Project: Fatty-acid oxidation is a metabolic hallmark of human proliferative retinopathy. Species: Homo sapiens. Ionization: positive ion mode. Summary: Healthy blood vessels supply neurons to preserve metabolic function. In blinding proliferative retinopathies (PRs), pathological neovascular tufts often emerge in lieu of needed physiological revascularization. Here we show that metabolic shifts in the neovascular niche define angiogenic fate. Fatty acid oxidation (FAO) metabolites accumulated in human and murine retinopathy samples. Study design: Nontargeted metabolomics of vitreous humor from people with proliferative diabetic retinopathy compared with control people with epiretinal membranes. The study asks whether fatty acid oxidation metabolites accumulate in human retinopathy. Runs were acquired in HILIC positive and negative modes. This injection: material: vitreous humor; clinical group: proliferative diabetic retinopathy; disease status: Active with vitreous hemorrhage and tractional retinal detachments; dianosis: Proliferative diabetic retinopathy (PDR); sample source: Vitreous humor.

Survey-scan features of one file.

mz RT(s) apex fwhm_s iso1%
216.085 604 7.3e5 192 -
244.111 606 1.1e5 5 -
118.065 606 7.1e5 38 -
288.922 606 1.7e5 191 -
217.107 608 7.3e5 3 -
217.107 610 7.4e5 5 -
241.155 610 7.0e5 29 12
155.081 610 3.3e5 5 8
217.107 615 7.4e5 11 -
178.086 617 2.0e5 6 -
231.170 620 2.5e5 5 13
100.076 622 3.9e5 250 -
130.086 624 4.4e5 7 5
197.126 624 1.3e5 6 -
252.134 625 1.9e5 6 12
154.134 625 1.5e5 5 -
198.124 626 7.6e5 6 10
217.107 626 7.1e5 3 -
236.079 626 1.2e5 6 -
220.105 627 4.1e5 6 10
125.986 628 1.8e6 4 -
124.087 629 2.5e5 27 -
125.986 630 1.7e6 4 -
114.066 630 4.0e5 3 -
280.092 631 1.8e6 5 8
170.092 631 1.6e6 20 7
104.107 631 1.3e6 5 5
113.107 631 3.3e5 7 7
192.074 631 1.8e5 18 -
296.066 631 1.7e5 5 -
141.000 632 1.0e6 48 -
114.091 632 7.5e5 51 -
84.960 633 4.4e5 10 -
214.084 633 1.2e5 8 -
102.055 635 1.5e5 8 -
164.074 635 1.9e5 7 -
217.107 637 7.3e5 5 -
125.986 638 1.7e6 3 -
214.095 641 1.2e5 23 -
217.107 642 6.9e5 4 -
84.960 642 4.1e5 4 -
214.084 643 1.1e5 11 -
125.986 644 1.7e6 8 -
144.982 645 6.8e5 15 -
217.107 646 7.5e5 6 -
149.023 646 7.0e5 51 -
159.149 646 2.2e5 6 8
260.197 647 2.4e5 6 15
144.982 651 6.6e5 61 -
125.986 652 1.6e6 8 -
217.107 652 7.6e5 6 -
217.107 657 7.3e5 4 -
246.181 657 2.7e5 5 12
125.986 659 1.6e6 9 -
214.084 659 1.1e5 12 -
182.985 660 5.1e5 95 6
217.107 661 7.3e5 8 -
84.960 662 4.3e5 21 -
205.155 664 1.5e6 7 8
214.084 666 1.2e5 6 -
125.986 667 1.6e6 5 -
195.102 672 1.5e5 52 -
125.986 672 1.6e6 2 -
217.107 675 7.5e5 9 -
141.000 676 9.9e5 46 -
214.095 677 1.1e5 21 -
129.102 679 3.1e5 8 -
217.107 681 8.0e5 5 -
114.091 682 7.2e5 13 -
84.960 682 4.2e5 20 -
141.959 683 5.4e5 86 -
125.986 683 1.5e6 6 -
190.163 683 1.1e6 6 3
217.107 683 7.5e5 5 -
118.065 683 7.4e5 136 -
141.000 684 1.0e6 29 -
130.086 684 3.9e5 7 -
190.163 684 9.8e5 3 3
214.084 693 1.4e5 21 -
114.091 694 7.3e5 38 -
214.094 694 1.2e5 4 -
217.107 695 7.5e5 9 -
171.149 696 1.7e6 111 -
214.084 699 1.4e5 7 -
217.107 699 7.3e5 4 -
179.128 701 4.9e5 7 18
125.986 702 1.5e6 12 -
357.250 702 2.5e5 6 21
217.107 704 7.3e5 5 -
214.084 708 1.1e5 20 -
217.107 710 8.0e5 5 -
149.023 710 7.2e5 38 -
184.073 710 3.6e5 26 7
214.085 711 1.6e5 13 -
141.000 717 1.0e6 18 -
216.085 717 8.1e5 85 -
217.107 718 8.1e5 4 -
125.986 718 1.4e6 5 -
144.982 722 6.5e5 27 -
195.102 723 1.7e5 57 -
217.107 724 7.5e5 7 -
214.084 724 1.3e5 16 -
141.000 728 1.1e6 10 -
217.107 729 8.1e5 5 -
125.986 730 1.4e6 9 -
214.085 732 1.3e5 3 -
182.985 733 8.8e5 71 -
217.107 733 7.6e5 4 -
125.986 734 1.4e6 6 -
217.107 736 8.5e5 5 -
214.084 736 1.4e5 14 -
125.986 737 1.4e6 2 -
114.091 737 7.2e5 47 -
216.085 740 8.4e5 40 -
195.102 741 1.9e5 10 -
214.085 745 1.1e5 4 -
125.986 749 1.4e6 22 -
217.107 751 7.8e5 5 -
144.982 757 6.7e5 23 -
182.985 758 1.2e6 24 -
171.149 758 1.6e6 14 -
141.000 758 1.1e6 25 -
214.085 759 1.4e5 3 -
144.982 760 6.3e5 4 -
141.000 762 1.1e6 8 -
217.107 762 8.3e5 12 -
214.084 762 1.5e5 8 -
125.986 768 1.4e6 9 -
217.107 768 7.3e5 5 -
141.959 769 1.2e6 78 -
216.085 769 8.6e5 11 -
125.986 771 1.3e6 3 -
171.149 771 1.6e6 47 -
144.982 771 6.5e5 11 -
141.000 773 1.1e6 7 -
217.107 774 7.6e5 3 -
217.107 777 7.3e5 3 -
195.102 778 1.9e5 33 -
125.986 779 1.3e6 7 -
214.084 779 1.3e5 14 -
84.960 780 3.7e5 8 -
141.000 781 1.1e6 8 -
217.107 781 7.9e5 6 -
144.982 781 6.8e5 9 -
125.986 784 1.3e6 7 -
118.065 784 7.1e5 46 -
195.102 785 1.8e5 6 -
141.000 788 1.1e6 14 -
217.107 788 7.7e5 3 -
216.085 789 8.7e5 12 -
125.986 791 1.2e6 3 -
195.102 792 1.8e5 4 -
214.094 793 1.6e5 7 -
141.959 795 1.4e6 27 -
217.107 795 7.8e5 9 -
144.982 798 6.6e5 26 -
216.085 799 8.4e5 14 -
214.084 799 1.3e5 17 -
173.081 799 1.1e5 35 -
125.986 799 1.2e6 10 -
141.000 799 1.1e6 4 -
84.960 799 3.7e5 24 -
125.986 803 1.2e6 9 -
141.959 803 1.4e6 2 -
217.107 805 7.3e5 4 -
214.084 806 1.6e5 8 -
149.023 807 7.0e5 30 -
217.107 808 7.9e5 6 -
214.085 810 1.3e5 12 -
144.982 810 6.8e5 4 -
141.000 811 1.1e6 4 -
214.084 811 1.4e5 15 -
141.959 812 1.5e6 6 -
125.986 813 1.2e6 4 -
217.107 813 7.1e5 2 -
217.107 815 7.9e5 4 -
141.000 817 1.1e6 5 -
216.085 817 8.6e5 29 -
125.986 818 1.2e6 5 -
214.084 821 1.3e5 13 -
217.107 822 7.1e5 6 -
141.959 824 1.6e6 8 -
214.094 824 1.2e5 13 -
141.000 824 1.1e6 7 -
84.960 825 3.7e5 42 -
195.102 825 2.2e5 70 -
217.107 825 7.2e5 5 -
141.959 828 1.6e6 4 -
125.986 828 1.2e6 10 -
217.107 830 7.8e5 4 -
214.085 830 1.1e5 16 -
141.959 834 1.6e6 9 -
118.065 836 6.9e5 39 -
214.084 836 1.2e5 15 -
217.107 837 7.2e5 6 -
100.076 839 3.5e5 4 -
214.085 841 1.4e5 21 -
125.986 843 1.2e6 10 -
125.986 846 1.3e6 24 -
141.959 848 1.7e6 7 -
141.000 848 1.1e6 10 -
216.085 848 8.6e5 34 -
217.107 848 7.4e5 8 -
173.081 848 1.1e5 28 -
182.985 854 1.8e6 103 -
141.000 856 1.1e6 13 -
100.076 858 3.8e5 62 -
214.084 859 1.4e5 10 -
83.060 859 2.9e5 96 -
141.959 861 1.8e6 7 -
113.964 861 3.6e5 119 -
214.094 861 1.2e5 19 -
195.102 866 1.9e5 4 -
141.000 867 1.1e6 6 -
217.107 868 6.8e5 3 -
141.959 870 1.8e6 4 -
195.102 870 2.0e5 14 -
214.084 870 1.4e5 12 -
216.085 871 8.3e5 36 -
214.084 872 1.3e5 21 -
217.107 874 8.0e5 4 -
84.960 874 3.6e5 15 -
141.959 876 1.8e6 4 -
125.986 878 1.2e6 6 -
182.985 881 1.8e6 21 -
125.986 882 1.2e6 3 -
173.081 882 1.1e5 52 -
141.000 882 1.1e6 10 -
217.107 882 7.8e5 8 -
84.960 882 3.6e5 21 -
125.986 884 1.2e6 4 -
141.000 888 1.1e6 10 -
214.084 888 1.3e5 9 -
214.094 888 1.2e5 8 -
217.107 895 7.8e5 8 -
195.102 895 2.1e5 37 -
214.084 895 1.3e5 8 -
141.000 898 1.1e6 8 -
125.986 898 1.2e6 4 -
214.084 898 1.3e5 17 -
214.094 899 1.4e5 8 -
125.986 901 1.2e6 3 -
84.960 901 3.3e5 6 -
217.107 901 7.6e5 6 -
141.000 904 1.1e6 5 -
217.107 904 7.6e5 2 -
216.085 909 8.5e5 5 -
217.107 909 7.3e5 6 -
84.960 909 3.4e5 5 -
141.000 911 1.1e6 4 -
141.000 913 1.1e6 3 -
217.107 913 7.4e5 4 -
113.964 913 4.0e5 88 -
214.084 915 1.2e5 16 -
100.076 917 3.5e5 32 -
125.986 918 1.2e6 5 -
217.107 919 7.8e5 8 -
141.000 921 1.1e6 9 -
214.094 921 1.3e5 5 -
141.959 923 1.8e6 4 -
154.990 928 1.6e5 181 -
216.085 928 8.4e5 27 -
214.085 928 1.4e5 21 -
141.000 929 1.1e6 21 -
217.107 934 7.9e5 9 -
125.986 936 1.3e6 26 -
217.107 938 7.5e5 4 -
195.123 938 2.1e5 495 -
214.084 938 1.4e5 8 -
84.960 938 3.8e5 35 -
217.107 939 7.4e5 3 -
214.084 944 1.1e5 6 -
217.107 946 7.7e5 6 -
141.000 948 1.1e6 4 -
214.084 948 1.1e5 7 -
141.000 950 1.0e6 5 -
84.960 950 3.4e5 7 -
141.959 952 1.8e6 2 -
159.969 952 4.0e5 187 -
125.986 955 1.2e6 8 -
217.107 956 7.7e5 4 -
